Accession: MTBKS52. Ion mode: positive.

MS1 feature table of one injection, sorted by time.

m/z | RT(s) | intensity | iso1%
407.194 | 695 | 1.3e1 | -
543.285 | 695 | 6.3e1 | 60
561.376 | 695 | 4.0e1 | -
515.331 | 695 | 3.5e1 | -
243.213 | 695 | 3.4e1 | -
542.781 | 695 | 1.8e1 | -
610.236 | 696 | 1.3e1 | -
286.118 | 696 | 2.7e1 | -
632.204 | 696 | 2.2e1 | -
423.269 | 697 | 3.4e1 | -
515.319 | 697 | 3.3e1 | -
311.024 | 697 | 2.5e1 | -
130.965 | 697 | 1.9e1 | -
309.210 | 698 | 1.9e1 | -
117.960 | 698 | 1.5e1 | -
113.015 | 699 | 1.9e1 | -
617.254 | 699 | 1.8e1 | -
243.892 | 699 | 1.5e1 | -
619.281 | 699 | 2.6e1 | -
313.276 | 699 | 2.5e1 | -
139.985 | 700 | 4.5e1 | -
338.278 | 701 | 5.2e1 | -
113.965 | 702 | 6.0e1 | -
241.891 | 702 | 2.9e1 | -
520.350 | 702 | 2.4e1 | -
145.960 | 702 | 1.5e1 | -
128.951 | 702 | 3.0e1 | -
653.233 | 703 | 2.6e1 | -
143.961 | 703 | 3.3e1 | -
186.963 | 704 | 3.3e1 | -
201.009 | 704 | 1.4e1 | -
335.272 | 705 | 1.3e1 | -
139.989 | 705 | 5.2e1 | -
651.222 | 705 | 3.1e1 | -
101.074 | 706 | 1.3e1 | -
335.157 | 708 | 2.0e1 | -
128.954 | 708 | 2.7e1 | -
130.968 | 708 | 2.1e1 | -
158.007 | 708 | 1.7e1 | -
454.295 | 709 | 2.6e1 | -
478.306 | 709 | 1.6e1 | -
184.986 | 709 | 3.6e1 | -
140.993 | 710 | 2.2e1 | -
115.966 | 711 | 3.0e1 | -
704.518 | 713 | 1.9e1 | -
471.246 | 714 | 3.4e1 | -
184.987 | 714 | 3.4e1 | -
415.227 | 714 | 2.7e1 | -
113.016 | 714 | 2.2e1 | -
507.274 | 715 | 2.9e1 | -
455.220 | 715 | 1.9e1 | -
336.265 | 715 | 4.5e1 | -
660.494 | 715 | 2.6e1 | -
542.419 | 715 | 2.5e1 | -
393.326 | 715 | 1.9e1 | -
158.963 | 716 | 5.9e1 | -
498.397 | 716 | 3.3e1 | -
616.456 | 716 | 4.2e1 | -
487.155 | 716 | 1.7e1 | -
459.324 | 717 | 2.2e1 | -
577.387 | 717 | 2.2e1 | -
115.964 | 718 | 2.7e1 | -
394.345 | 718 | 2.3e1 | -
542.429 | 718 | 2.9e1 | -
556.428 | 718 | 2.5e1 | -
455.212 | 718 | 2.1e1 | -
100.011 | 718 | 2.1e1 | -
111.976 | 718 | 1.3e1 | -
184.983 | 719 | 4.1e1 | -
586.454 | 719 | 1.5e1 | -
117.963 | 719 | 1.3e1 | -
101.073 | 719 | 1.3e1 | -
512.410 | 719 | 5.8e1 | -
529.421 | 719 | 5.4e1 | -
533.366 | 719 | 4.5e1 | -
241.891 | 719 | 2.2e1 | -
555.422 | 719 | 2.1e1 | -
485.384 | 720 | 6.5e1 | 30
322.292 | 720 | 3.4e1 | -
151.095 | 720 | 1.3e1 | -
498.405 | 721 | 6.3e1 | -
115.968 | 721 | 3.2e1 | -
331.286 | 721 | 2.2e1 | -
437.351 | 721 | 2.2e1 | -
130.969 | 723 | 2.4e1 | -
499.399 | 723 | 1.4e1 | -
459.330 | 724 | 3.4e1 | -
358.271 | 724 | 5.2e1 | -
111.520 | 724 | 4.2e1 | -
438.378 | 724 | 2.7e1 | -
243.885 | 724 | 1.5e1 | -
125.966 | 724 | 1.2e1 | -
350.313 | 725 | 2.6e1 | -
186.961 | 726 | 2.9e1 | -
367.321 | 726 | 2.2e1 | -
416.307 | 726 | 2.1e1 | -
223.986 | 726 | 1.8e1 | -
100.014 | 727 | 1.9e1 | -
115.964 | 727 | 2.8e1 | -
415.304 | 728 | 6.7e1 | -
349.295 | 728 | 6.0e1 | -
393.327 | 728 | 3.9e1 | -
620.431 | 728 | 1.4e1 | -
371.279 | 729 | 5.4e1 | -
262.145 | 729 | 3.4e1 | -
597.311 | 729 | 3.0e1 | -
327.249 | 729 | 2.6e1 | -
241.887 | 729 | 2.0e1 | -
305.272 | 730 | 2.4e1 | -
523.285 | 730 | 1.3e1 | -
579.298 | 730 | 7.1e1 | 38
498.354 | 730 | 7.1e1 | -
143.959 | 730 | 3.6e1 | -
113.017 | 730 | 2.4e1 | -
142.988 | 730 | 1.6e1 | -
101.508 | 730 | 1.3e1 | -
297.149 | 731 | 2.2e1 | -
111.983 | 731 | 1.2e1 | -
437.332 | 731 | 1.2e1 | -
480.311 | 732 | 3.8e1 | -
513.306 | 732 | 2.7e1 | -
401.293 | 732 | 1.4e1 | -
145.961 | 733 | 2.2e1 | -
488.361 | 733 | 3.2e1 | -
305.278 | 733 | 2.5e1 | -
548.337 | 733 | 1.5e1 | -
493.321 | 734 | 2.3e1 | -
241.890 | 734 | 3.7e1 | -
337.274 | 734 | 1.6e1 | -
433.232 | 735 | 3.3e1 | -
112.518 | 735 | 2.4e1 | -
428.341 | 735 | 2.0e1 | -
117.963 | 735 | 1.6e1 | -
137.971 | 735 | 1.5e1 | -
184.986 | 735 | 4.4e1 | -
327.250 | 735 | 2.3e1 | -
410.352 | 735 | 2.0e1 | -
424.362 | 735 | 1.7e1 | -
472.361 | 736 | 2.1e1 | -
165.991 | 736 | 1.5e1 | -
140.954 | 736 | 1.3e1 | -
128.953 | 736 | 2.2e1 | -
223.989 | 737 | 1.9e1 | -
100.017 | 737 | 1.3e1 | -
393.322 | 738 | 2.0e1 | -
130.968 | 738 | 1.5e1 | -
115.966 | 738 | 3.5e1 | -
241.885 | 741 | 3.0e1 | -
143.963 | 741 | 3.9e1 | -
140.994 | 742 | 2.7e1 | -
142.994 | 743 | 1.4e1 | -
335.262 | 744 | 4.4e1 | -
137.964 | 744 | 1.2e1 | -
243.888 | 745 | 2.6e1 | -
143.964 | 746 | 4.7e1 | -
158.965 | 746 | 4.6e1 | -
130.965 | 746 | 1.4e1 | -
101.073 | 746 | 1.5e1 | -
115.969 | 747 | 4.2e1 | -
117.960 | 747 | 1.4e1 | -
371.278 | 747 | 1.4e1 | -
154.996 | 748 | 1.5e1 | -
130.970 | 748 | 1.5e1 | -
165.984 | 749 | 1.9e1 | -
140.997 | 750 | 3.3e1 | -
100.014 | 750 | 1.5e1 | -
184.986 | 750 | 6.0e1 | -
110.019 | 750 | 4.6e1 | -
241.886 | 750 | 3.0e1 | -
335.269 | 750 | 2.9e1 | -
115.964 | 750 | 2.8e1 | -
556.450 | 751 | 3.8e1 | -
128.949 | 753 | 2.0e1 | -
158.961 | 754 | 4.4e1 | -
513.417 | 754 | 1.9e1 | -
468.396 | 754 | 3.3e1 | -
149.024 | 755 | 3.3e1 | -
113.966 | 756 | 5.0e1 | -
115.966 | 756 | 3.4e1 | -
113.016 | 756 | 2.7e1 | -
128.956 | 756 | 1.9e1 | -
130.968 | 756 | 1.7e1 | -
517.376 | 756 | 3.6e1 | -
141.961 | 757 | 6.0e1 | -
186.970 | 758 | 3.4e1 | -
468.392 | 758 | 4.8e1 | -
451.368 | 758 | 2.4e1 | -
473.343 | 759 | 5.7e1 | -
513.419 | 759 | 1.5e1 | -
128.952 | 760 | 2.2e1 | -
637.217 | 760 | 1.5e1 | -
117.959 | 760 | 1.7e1 | -
424.365 | 761 | 3.2e1 | -
284.915 | 761 | 1.3e1 | -
165.988 | 761 | 2.3e1 | -
137.969 | 761 | 1.4e1 | -
112.518 | 762 | 3.2e1 | -
241.884 | 762 | 3.1e1 | -
142.990 | 762 | 1.4e1 | -
473.355 | 763 | 6.3e1 | -
128.955 | 763 | 1.7e1 | -
145.959 | 764 | 2.1e1 | -
140.958 | 765 | 1.3e1 | -
468.397 | 765 | 5.0e1 | -
452.394 | 765 | 2.6e1 | -
430.320 | 765 | 2.6e1 | -
425.364 | 766 | 1.6e1 | -
256.917 | 766 | 1.4e1 | -
407.344 | 766 | 3.8e1 | -
154.965 | 766 | 1.6e1 | -
245.874 | 766 | 1.3e1 | -
243.886 | 767 | 3.1e1 | -
186.970 | 768 | 4.2e1 | -
158.964 | 768 | 4.0e1 | -
115.966 | 768 | 3.6e1 | -
241.888 | 768 | 3.0e1 | -
113.016 | 768 | 2.6e1 | -
128.954 | 768 | 2.0e1 | -
394.354 | 769 | 2.1e1 | -
100.011 | 769 | 2.0e1 | -
408.365 | 770 | 3.2e1 | -
113.964 | 770 | 4.0e1 | -
138.973 | 770 | 1.4e1 | -
496.416 | 771 | 1.7e1 | -
380.339 | 771 | 1.4e1 | -
363.314 | 772 | 4.3e1 | -
137.962 | 772 | 1.5e1 | -
186.972 | 772 | 3.3e1 | -
154.970 | 772 | 1.9e1 | -
512.423 | 772 | 1.5e1 | -
408.374 | 773 | 3.4e1 | -
385.296 | 773 | 5.0e1 | -
335.267 | 774 | 2.5e1 | -
156.990 | 774 | 1.2e1 | -
394.352 | 775 | 2.6e1 | -
563.197 | 775 | 2.0e1 | -
182.965 | 776 | 2.8e1 | -
364.328 | 776 | 2.6e1 | -
491.275 | 776 | 4.0e1 | -
531.270 | 776 | 3.0e1 | -
223.991 | 776 | 2.0e1 | -
565.209 | 777 | 3.4e1 | -
156.987 | 777 | 1.3e1 | -
509.284 | 777 | 6.8e1 | -
241.890 | 777 | 2.7e1 | -
142.992 | 778 | 2.0e1 | -
722.502 | 778 | 2.3e1 | -
491.284 | 779 | 4.2e1 | -
334.314 | 779 | 2.8e1 | -
468.397 | 779 | 2.0e1 | -
678.486 | 779 | 1.9e1 | -
545.385 | 779 | 1.5e1 | -
113.963 | 780 | 3.1e1 | -
614.488 | 782 | 1.5e1 | -
143.961 | 782 | 5.2e1 | -
186.972 | 783 | 3.7e1 | -
634.460 | 783 | 3.3e1 | -
145.953 | 783 | 3.1e1 | -
678.494 | 783 | 2.0e1 | -
363.314 | 783 | 1.7e1 | -
101.071 | 784 | 1.5e1 | -
100.011 | 785 | 1.9e1 | -
117.961 | 785 | 1.7e1 | -
140.960 | 785 | 1.6e1 | -
112.964 | 785 | 1.4e1 | -
341.276 | 785 | 2.1e1 | -
128.954 | 786 | 1.8e1 | -
140.998 | 787 | 3.5e1 | -
184.988 | 787 | 5.0e1 | -
156.990 | 787 | 1.2e1 | -
241.889 | 788 | 3.1e1 | -
243.889 | 788 | 3.1e1 | -
590.424 | 788 | 2.3e1 | -
186.975 | 788 | 3.4e1 | -
138.974 | 789 | 1.3e1 | -
353.271 | 789 | 3.4e1 | -
570.465 | 789 | 2.4e1 | -
184.985 | 790 | 5.6e1 | -
113.965 | 790 | 3.9e1 | -
363.309 | 790 | 1.7e1 | -
457.235 | 792 | 2.2e1 | -
335.258 | 792 | 1.8e1 | -
502.369 | 792 | 1.2e1 | -
143.964 | 792 | 4.3e1 | -
112.518 | 792 | 3.6e1 | -
223.989 | 792 | 2.2e1 | -
165.993 | 792 | 2.0e1 | -
158.964 | 793 | 2.9e1 | -
526.431 | 793 | 2.4e1 | -
507.334 | 793 | 1.8e1 | -
436.252 | 793 | 1.7e1 | -
570.455 | 793 | 1.5e1 | -
101.070 | 793 | 1.4e1 | -
340.368 | 793 | 1.3e1 | -
154.964 | 793 | 1.3e1 | -
418.249 | 794 | 2.5e1 | -
338.285 | 794 | 4.9e1 | -
128.955 | 794 | 1.3e1 | -
435.255 | 795 | 5.6e1 | -
491.170 | 795 | 4.9e1 | -
493.166 | 795 | 2.4e1 | -
435.249 | 795 | 6.0e1 | -
137.970 | 795 | 1.4e1 | -
418.237 | 796 | 3.0e1 | -
457.236 | 796 | 3.0e1 | -
241.890 | 796 | 3.1e1 | -
143.959 | 797 | 4.9e1 | -
488.159 | 797 | 1.5e1 | -
117.961 | 797 | 1.6e1 | -
114.017 | 798 | 1.6e1 | -
869.496 | 798 | 1.5e1 | -
526.432 | 799 | 2.0e1 | -
145.957 | 799 | 2.7e1 | -
154.974 | 800 | 2.3e1 | -
138.974 | 800 | 1.6e1 | -
243.890 | 801 | 4.4e1 | -
435.252 | 801 | 3.8e1 | -
165.990 | 801 | 1.9e1 | -
491.176 | 802 | 3.0e1 | -
338.275 | 802 | 2.9e1 | -
143.962 | 803 | 5.3e1 | -
418.242 | 803 | 1.3e1 | -
284.913 | 803 | 1.6e1 | -
256.920 | 803 | 1.4e1 | -
100.013 | 804 | 2.2e1 | -
143.964 | 804 | 5.6e1 | -
140.995 | 804 | 3.8e1 | -
145.958 | 805 | 2.3e1 | -
436.265 | 805 | 1.3e1 | -
186.978 | 805 | 4.3e1 | -
336.329 | 805 | 2.6e1 | -
156.989 | 806 | 1.2e1 | -
482.411 | 806 | 1.4e1 | -
165.981 | 807 | 1.6e1 | -
182.970 | 807 | 3.7e1 | -
443.328 | 807 | 2.4e1 | -
536.183 | 808 | 2.3e1 | -
263.235 | 809 | 1.8e1 | -
186.989 | 809 | 1.7e1 | -
537.199 | 809 | 5.5e1 | -
918.517 | 810 | 1.6e1 | -
291.612 | 810 | 4.2e1 | 25
271.603 | 810 | 1.6e1 | -
510.237 | 811 | 2.3e1 | -
521.220 | 811 | 1.8e1 | -
537.678 | 811 | 1.5e1 | -
339.288 | 811 | 1.3e1 | -
512.735 | 811 | 2.0e1 | -
528.330 | 811 | 1.7e1 | -
1503.717 | 811 | 1.3e1 | -
304.978 | 812 | 5.1e1 | -
143.962 | 812 | 4.9e1 | -
542.191 | 812 | 3.3e1 | -
313.271 | 812 | 4.7e1 | -
1022.453 | 812 | 3.2e1 | -
336.327 | 813 | 3.7e1 | -
917.510 | 813 | 2.2e1 | -
532.359 | 813 | 1.7e1 | -
443.336 | 813 | 3.0e1 | -
540.680 | 813 | 2.3e1 | -
154.965 | 813 | 1.4e1 | -
1021.450 | 814 | 7.1e1 | -
101.071 | 814 | 2.6e1 | -
790.600 | 814 | 1.3e1 | -
542.185 | 814 | 2.9e1 | -
547.185 | 814 | 1.7e1 | -
781.820 | 814 | 1.7e1 | -
314.270 | 814 | 1.3e1 | -
337.284 | 815 | 6.4e1 | -
484.272 | 815 | 5.0e1 | -
1022.469 | 815 | 3.5e1 | -
512.224 | 815 | 4.8e1 | -
967.553 | 815 | 4.3e1 | -
491.279 | 815 | 3.2e1 | -
639.124 | 815 | 3.2e1 | -
467.270 | 815 | 2.7e1 | -
579.197 | 815 | 2.5e1 | -
641.112 | 815 | 2.0e1 | -
241.886 | 815 | 1.7e1 | -
1121.398 | 815 | 1.3e1 | -
536.189 | 816 | 6.0e1 | -
271.098 | 816 | 5.6e1 | -
291.113 | 816 | 3.0e1 | -
948.547 | 816 | 2.1e1 | -
528.321 | 816 | 2.1e1 | -
711.207 | 817 | 4.6e1 | -
947.522 | 817 | 3.7e1 | -
1020.455 | 817 | 1.8e1 | -
988.508 | 817 | 1.8e1 | -
537.190 | 817 | 6.2e1 | 41
578.189 | 817 | 5.5e1 | -
484.277 | 817 | 5.1e1 | -
300.978 | 817 | 4.1e1 | -
473.277 | 817 | 1.9e1 | -
808.286 | 818 | 1.4e1 | -
502.225 | 818 | 1.3e1 | -
1023.452 | 818 | 3.5e1 | -
532.369 | 818 | 1.5e1 | -
290.612 | 819 | 6.9e1 | -
269.104 | 819 | 1.5e1 | -
